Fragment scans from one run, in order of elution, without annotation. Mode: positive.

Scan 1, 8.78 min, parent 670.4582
strong (>30%): 670.4586
medium (5-30%): 667.5092
weak (<5%): 175.1328 233.1753 389.2535 447.2924 505.3346 667.4136 668.4182 668.5171

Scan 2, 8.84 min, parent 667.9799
strong (>30%): 117.0929 389.2578 664.4966 665.4374 665.4991 666.4413
medium (5-30%): 447.2962 621.4252

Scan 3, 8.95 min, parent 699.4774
strong (>30%): 699.4786
weak (<5%): 117.0914 186.1228 337.1068 447.2944 505.3369 563.3814 696.4550 697.4722 697.9732

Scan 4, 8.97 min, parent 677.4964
strong (>30%): 337.1039 365.1361
medium (5-30%): 117.0921 366.1404
weak (<5%): 108.0847 157.1245 175.1305 338.1092 674.4932 675.4532

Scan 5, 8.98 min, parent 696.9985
strong (>30%): 117.0914 157.1178 175.1328 186.1244 389.2523 447.2920 505.3329 621.4206 693.4484 695.4735

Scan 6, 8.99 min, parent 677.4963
strong (>30%): 337.1037 365.1363
medium (5-30%): 108.0861 117.0925 157.1233 175.1336 338.1088 366.1400
weak (<5%): 115.0761 675.4406

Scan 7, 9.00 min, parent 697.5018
strong (>30%): 117.0911 175.1362 337.1029 447.2956 563.3745 621.4260 679.4569 694.4598 695.4709 697.4966

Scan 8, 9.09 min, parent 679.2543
strong (>30%): 337.1059 365.1364
medium (5-30%): 338.1050 366.1397 381.3842 645.6315 677.4445
weak (<5%): 364.3590 367.1421 646.6298

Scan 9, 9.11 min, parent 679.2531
strong (>30%): 337.1053 365.1355
medium (5-30%): 338.1082 364.3581 366.1411 381.3852 645.6310 646.6317
weak (<5%): 382.3878 677.4371

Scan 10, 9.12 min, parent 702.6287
strong (>30%): 384.3265 401.3545 699.4777 699.9777 700.4815
medium (5-30%): 365.1350 385.3307 402.3545 665.5965 698.9718

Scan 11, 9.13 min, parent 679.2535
strong (>30%): 337.1068 365.1371
medium (5-30%): 338.1083 366.1387 381.3862 645.6308
weak (<5%): 364.3606 382.3874 646.6451 677.4475

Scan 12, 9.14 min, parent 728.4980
strong (>30%): 728.4982
medium (5-30%): 725.4788
weak (<5%): 337.1046 389.2440 447.2914 505.3387 563.3724 724.9767 725.9849 726.5319

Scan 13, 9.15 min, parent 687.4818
strong (>30%): 684.4540 684.9575 685.4585
medium (5-30%): 115.0775 387.2301 661.9586 685.9565
weak (<5%): 337.1081 505.3332 619.4009

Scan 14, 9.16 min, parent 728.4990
strong (>30%): 728.4987
weak (<5%): 117.0910 175.1337 186.1209 389.2509 447.2972 505.3392 563.3828 724.9625 725.4647

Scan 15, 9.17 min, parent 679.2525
strong (>30%): 337.1049 365.1370
medium (5-30%): 338.1113 366.1406 381.3834 645.6284
weak (<5%): 364.3628 367.1394 646.6323 677.4135

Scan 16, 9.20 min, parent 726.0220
strong (>30%): 117.0908 331.2112 389.2453 447.2907 505.3424 563.3755 621.4197 723.3984 724.3989 724.4583

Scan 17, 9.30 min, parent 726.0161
strong (>30%): 337.1075 723.3923 724.4064
medium (5-30%): 115.0760 505.3352 611.2661 622.3430 667.3305 679.4609

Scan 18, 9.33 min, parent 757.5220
strong (>30%): 757.5216
weak (<5%): 186.1258 337.1091 389.2538 445.2290 447.3056 563.3875 679.4764 755.4570 755.5669

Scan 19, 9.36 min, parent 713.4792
strong (>30%): 713.4745
medium (5-30%): 115.0774 337.1026 561.3610 711.4291
weak (<5%): 505.3358

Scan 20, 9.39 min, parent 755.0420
strong (>30%): 117.0921 233.1743 337.1071 389.2498 447.2927 505.3383 563.3711 621.4152 679.4636 737.4984

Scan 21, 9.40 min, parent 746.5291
strong (>30%): 117.0915 175.1335 331.2076 389.2518 447.2928 505.3370 563.3808 621.4189 679.4638 737.5022

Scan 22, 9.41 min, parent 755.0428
strong (>30%): 117.0902 157.1066 337.1080 389.2486 447.2916 505.3369 563.3773 621.4169 679.4651 737.5074

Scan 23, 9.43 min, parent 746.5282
strong (>30%): 115.0760 117.0922 175.1324 389.2534 447.2930 505.3354 563.3773 621.4207 679.4647 737.5071

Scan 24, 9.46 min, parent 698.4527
strong (>30%): 698.4533
medium (5-30%): 384.3250 675.4420
weak (<5%): 227.1294 675.9490 680.6660

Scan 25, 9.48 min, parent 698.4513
strong (>30%): 698.4495
medium (5-30%): 337.1028 384.3245 675.4463
weak (<5%): 401.3517 675.9495

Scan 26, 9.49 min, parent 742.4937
strong (>30%): 742.4962
medium (5-30%): 115.0755 117.0913 175.1348 389.2568 447.2950 503.3171 505.3386 563.3770 621.4178

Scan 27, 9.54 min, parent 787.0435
strong (>30%): 787.0424
weak (<5%): 117.0920 157.1056 175.1350 233.1732 447.2848 505.3298 563.3789 621.4203 785.5339

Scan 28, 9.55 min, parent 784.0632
strong (>30%): 115.0764 117.0925 157.1239 175.1319 233.1728 389.2509 447.2935 505.3391 563.3857 621.4131

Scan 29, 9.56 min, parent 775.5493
strong (>30%): 117.0916 175.1336 186.1242 389.2524 447.2925 505.3345 563.3760 621.4186 679.4614 737.5047

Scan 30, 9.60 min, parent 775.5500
strong (>30%): 117.0918 157.1046 175.1323 186.1244 389.2515 447.2935 505.3353 563.3763 621.4187 679.4597

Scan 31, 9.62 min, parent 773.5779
strong (>30%): 117.0914 175.1328 313.2007 389.2519 447.2942 505.3375 563.3794 621.4240 679.4612 737.5042

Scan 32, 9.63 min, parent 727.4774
strong (>30%): 727.4718
medium (5-30%): 704.4767

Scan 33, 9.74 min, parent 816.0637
strong (>30%): 816.0628
weak (<5%): 115.0765 157.1180 175.1327 186.1216 337.1036 447.2956 505.3341 563.3710 814.5563

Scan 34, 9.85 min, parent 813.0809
strong (>30%): 175.1345 186.1216 233.1771 337.1061 389.2531 447.2932 505.3331 621.4210 679.4578 737.5093

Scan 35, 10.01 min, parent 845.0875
strong (>30%): 845.0848
medium (5-30%): 843.5753
weak (<5%): 99.0815 157.1017 175.1337 389.2527 447.2935 505.3375 563.3781 680.4886

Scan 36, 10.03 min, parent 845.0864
strong (>30%): 845.0841
medium (5-30%): 843.5751
weak (<5%): 117.0912 186.1228 337.1072 389.2512 447.2928 505.3456 563.3829 621.4238

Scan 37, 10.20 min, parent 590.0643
strong (>30%): 590.0657
weak (<5%): 155.0780 174.0735 203.0925 232.1172 261.1344 365.1470 481.2325 505.3278 563.3777

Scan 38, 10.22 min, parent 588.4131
strong (>30%): 155.0767 174.0743 203.0914 232.1147 505.3333 558.0241
medium (5-30%): 186.1250 249.0609 365.1495 409.2667

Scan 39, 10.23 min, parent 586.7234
strong (>30%): 174.0717 203.0919 204.0905 232.1118 380.2514 389.2496 409.7682 447.2907 525.3549 558.0259

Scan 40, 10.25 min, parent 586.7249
strong (>30%): 117.0919 174.0736 203.0929 232.1126 389.2498 525.8563 558.0135
medium (5-30%): 155.0748 447.2837 475.9899

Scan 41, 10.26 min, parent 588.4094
strong (>30%): 155.0784 232.1141 558.0192 586.0453
medium (5-30%): 174.0730 203.0934 249.0634 380.2455 389.2474 559.0292

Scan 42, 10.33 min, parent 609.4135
strong (>30%): 609.4144
medium (5-30%): 389.2562 505.3377
weak (<5%): 115.0758 447.2989

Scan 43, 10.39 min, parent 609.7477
strong (>30%): 609.7477
weak (<5%): 157.1201 261.1342 331.2065 371.2412 380.2455 389.2486 447.2876 505.3348 563.3729

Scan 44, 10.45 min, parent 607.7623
strong (>30%): 117.0904 174.0716 175.1321 203.0952 233.1144 249.0624 261.1400 447.2937 505.3320 539.2656

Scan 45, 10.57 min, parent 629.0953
strong (>30%): 629.0955
weak (<5%): 186.1254 467.3122 505.3212 621.4251

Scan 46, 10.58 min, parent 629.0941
strong (>30%): 629.0943
medium (5-30%): 389.2534
weak (<5%): 203.0930 447.2923 467.3090 467.8151 496.3368 505.3435 563.3757 621.4207

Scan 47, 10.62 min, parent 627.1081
strong (>30%): 624.0358
medium (5-30%): 232.1115 380.2479 389.2511 409.2661 447.2920 621.4218 623.0309 624.3839 625.0425

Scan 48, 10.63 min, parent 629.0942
strong (>30%): 629.0935
weak (<5%): 203.0930 313.1980 389.2525 438.2902 438.7888 447.2926 505.3350 563.3771 621.4175

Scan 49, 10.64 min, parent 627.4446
strong (>30%): 624.0338
medium (5-30%): 155.0787 203.0922 232.1115 380.2483 409.2664 447.2969 505.3361 563.3762 625.0383

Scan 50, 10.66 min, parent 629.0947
strong (>30%): 629.0943
weak (<5%): 117.0913 175.1329 389.2510 438.2905 447.2924 467.3109 505.3315 563.3806 621.4244

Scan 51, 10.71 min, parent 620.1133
strong (>30%): 477.9888 540.0070 558.0171
medium (5-30%): 331.9539 393.9706 413.9778 415.9730 455.9862 475.9928 541.0099

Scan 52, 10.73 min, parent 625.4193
strong (>30%): 622.0297
medium (5-30%): 540.0065 623.0324
weak (<5%): 393.9704 455.9885 475.9956 477.9895 558.0162

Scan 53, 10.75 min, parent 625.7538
strong (>30%): 622.0296 623.0322
medium (5-30%): 477.9898 540.0063 541.0096 624.0341
weak (<5%): 393.9707 455.9847 475.9938 558.0173

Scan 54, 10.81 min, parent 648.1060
strong (>30%): 648.1071
medium (5-30%): 337.1053 447.2946 505.3356
weak (<5%): 389.2521 409.2695 438.2747 467.3083 563.3762 621.4188

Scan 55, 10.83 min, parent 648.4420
strong (>30%): 648.4420
medium (5-30%): 337.1040
weak (<5%): 380.2468 409.2637 438.2870 447.2980 467.3135 496.3308 505.3343 621.4230

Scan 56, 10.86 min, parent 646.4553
strong (>30%): 117.0923 337.1049 389.2543 409.2653 438.2867 447.2899 467.3164 496.3340 505.3370 621.4208

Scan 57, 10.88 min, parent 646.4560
strong (>30%): 117.0924 337.1055 380.2474 389.2511 409.2686 438.2880 447.2922 467.3066 563.3785 621.4152

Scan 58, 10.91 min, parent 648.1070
strong (>30%): 648.1069
medium (5-30%): 337.1047 447.2937 505.3351
weak (<5%): 117.0924 389.2537 438.2857 467.3082 563.3755 621.4183

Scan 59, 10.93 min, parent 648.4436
strong (>30%): 648.4410
medium (5-30%): 337.1059
weak (<5%): 389.2528 409.2684 438.2885 438.7892 447.2953 505.3346 563.3757 621.4241

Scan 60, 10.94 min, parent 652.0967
strong (>30%): 648.4417 648.7760 649.1102
medium (5-30%): 337.1057 338.1073 648.1091 649.4448 649.7750
weak (<5%): 563.3789 649.1810

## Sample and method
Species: Homo sapiens
Mass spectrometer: maXis
Preparation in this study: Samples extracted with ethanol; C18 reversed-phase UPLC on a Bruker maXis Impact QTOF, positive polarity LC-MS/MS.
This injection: method: C18 RP-UPLC maXis Impact positive mode; clinical group: healthy late preterm infant; material: skin swab
